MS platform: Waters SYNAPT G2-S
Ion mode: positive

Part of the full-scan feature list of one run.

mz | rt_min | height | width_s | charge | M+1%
479.185 | 5.30 | 2.8e2 | 23 | - | -
209.939 | 5.36 | 1.3e3 | 81 | - | -
130.967 | 5.36 | 1.2e3 | 198 | - | -
401.176 | 5.36 | 1.2e3 | 23 | - | -
236.939 | 5.36 | 1.1e3 | 88 | - | -
114.971 | 5.36 | 7.1e2 | 31 | - | -
383.136 | 5.36 | 3.2e2 | 25 | - | -
159.957 | 5.44 | 7.6e2 | 181 | - | -
287.916 | 5.44 | 4.9e2 | 84 | - | -
195.137 | 5.44 | 3.6e2 | 36 | - | -
331.211 | 5.44 | 3.6e2 | 40 | - | -
425.141 | 5.49 | 2.1e3 | 16 | - | -
373.147 | 5.49 | 1.2e3 | 40 | - | -
192.948 | 5.49 | 1.1e3 | 149 | - | -
305.186 | 5.49 | 8.2e2 | 52 | - | -
103.956 | 5.49 | 4.1e2 | 28 | - | -
177.959 | 5.49 | 2.6e2 | 64 | - | -
447.124 | 5.63 | 1.1e3 | 21 | - | -
345.188 | 5.63 | 8.9e2 | 28 | - | -
313.104 | 5.63 | 6.6e2 | 33 | - | -
156.042 | 5.63 | 3.6e2 | 81 | - | -
269.135 | 5.71 | 8.4e2 | 53 | - | -
363.103 | 5.77 | 2.0e3 | 37 | - | -
239.090 | 5.77 | 1.5e3 | 25 | - | -
221.116 | 5.77 | 1.1e3 | 32 | - | -
289.106 | 5.77 | 7.6e2 | 15 | - | -
328.212 | 5.83 | 2.1e3 | 20 | - | -
293.173 | 5.83 | 1.6e3 | 25 | - | -
449.140 | 5.83 | 1.5e3 | 24 | - | -
551.280 | 5.83 | 1.5e3 | 29 | - | -
203.106 | 5.83 | 1.4e3 | 32 | - | -
477.136 | 5.83 | 9.1e2 | 15 | - | -
152.986 | 5.83 | 6.3e2 | 52 | - | -
479.150 | 5.91 | 2.2e3 | 20 | - | -
214.987 | 5.91 | 1.8e3 | 20 | - | -
137.096 | 5.91 | 1.6e3 | 86 | - | -
309.133 | 5.91 | 1.6e3 | 20 | - | -
147.044 | 5.91 | 1.4e3 | 49 | - | -
383.131 | 5.91 | 1.2e3 | 20 | - | -
488.246 | 5.91 | 9.0e2 | 20 | - | -
261.111 | 5.91 | 8.6e2 | 20 | - | -
215.107 | 5.91 | 4.3e2 | 48 | - | -
411.200 | 5.97 | 2.0e3 | 22 | - | -
313.178 | 5.97 | 1.2e3 | 29 | - | -
225.110 | 5.97 | 1.1e3 | 24 | - | -
433.143 | 5.97 | 1.1e3 | 58 | - | -
427.156 | 6.05 | 2.1e3 | 37 | - | -
149.133 | 6.05 | 1.5e3 | 83 | - | -
203.070 | 6.05 | 1.4e3 | 57 | - | -
145.065 | 6.05 | 1.4e3 | 45 | - | -
236.168 | 6.05 | 8.5e2 | 42 | - | -
187.074 | 6.05 | 5.4e2 | 37 | - | -
317.147 | 6.11 | 2.0e3 | 29 | - | -
161.096 | 6.11 | 2.0e3 | 32 | - | -
475.121 | 6.11 | 1.2e3 | 29 | - | -
371.167 | 6.11 | 8.0e2 | 24 | - | -
185.115 | 6.11 | 7.0e2 | 33 | - | -
321.131 | 6.11 | 5.8e2 | 37 | - | -
187.148 | 6.19 | 2.1e3 | 37 | - | -
311.146 | 6.19 | 1.7e3 | 20 | - | -
109.101 | 6.19 | 1.7e3 | 54 | - | -
381.189 | 6.19 | 1.4e3 | 37 | - | -
499.213 | 6.19 | 1.4e3 | 29 | - | -
351.177 | 6.19 | 9.3e2 | 37 | - | -
495.217 | 6.19 | 8.2e2 | 16 | - | -
107.086 | 6.25 | 1.9e3 | 58 | - | -
118.065 | 6.25 | 1.6e3 | 54 | - | -
315.177 | 6.25 | 1.2e3 | 24 | - | -
243.138 | 6.25 | 7.7e2 | 49 | - | -
531.268 | 6.25 | 7.3e2 | 34 | - | -
493.165 | 6.31 | 2.0e3 | 32 | - | -
383.166 | 6.31 | 1.6e3 | 37 | - | -
310.141 | 6.31 | 1.5e3 | 32 | - | -
427.192 | 6.31 | 1.2e3 | 49 | - | -
189.128 | 6.31 | 1.1e3 | 71 | - | -
201.091 | 6.31 | 1.1e3 | 29 | - | -
233.081 | 6.31 | 9.6e2 | 24 | - | -
325.198 | 6.31 | 9.0e2 | 49 | - | -
441.171 | 6.39 | 2.0e3 | 20 | - | -
147.080 | 6.39 | 1.7e3 | 42 | - | -
119.086 | 6.39 | 1.6e3 | 70 | - | -
115.054 | 6.39 | 1.4e3 | 49 | - | -
487.250 | 6.39 | 1.3e3 | 20 | - | -
163.111 | 6.39 | 1.0e3 | 49 | - | -
333.168 | 6.39 | 9.1e2 | 29 | - | -
509.234 | 6.39 | 8.8e2 | 69 | - | -
327.176 | 6.39 | 8.0e2 | 29 | - | -
209.116 | 6.39 | 7.8e2 | 61 | - | -
377.195 | 6.39 | 7.3e2 | 58 | - | -
141.070 | 6.45 | 2.1e3 | 49 | - | -
249.111 | 6.45 | 2.0e3 | 70 | - | -
451.156 | 6.45 | 1.5e3 | 32 | - | -
205.122 | 6.45 | 1.4e3 | 53 | - | -
173.096 | 6.45 | 1.3e3 | 66 | - | -
491.224 | 6.45 | 1.3e3 | 29 | - | -
363.178 | 6.45 | 1.2e3 | 70 | - | -
527.245 | 6.45 | 1.2e3 | 29 | - | -
307.151 | 6.45 | 1.1e3 | 42 | - | -
187.112 | 6.45 | 9.5e2 | 78 | - | -
299.127 | 6.45 | 9.1e2 | 46 | - | -
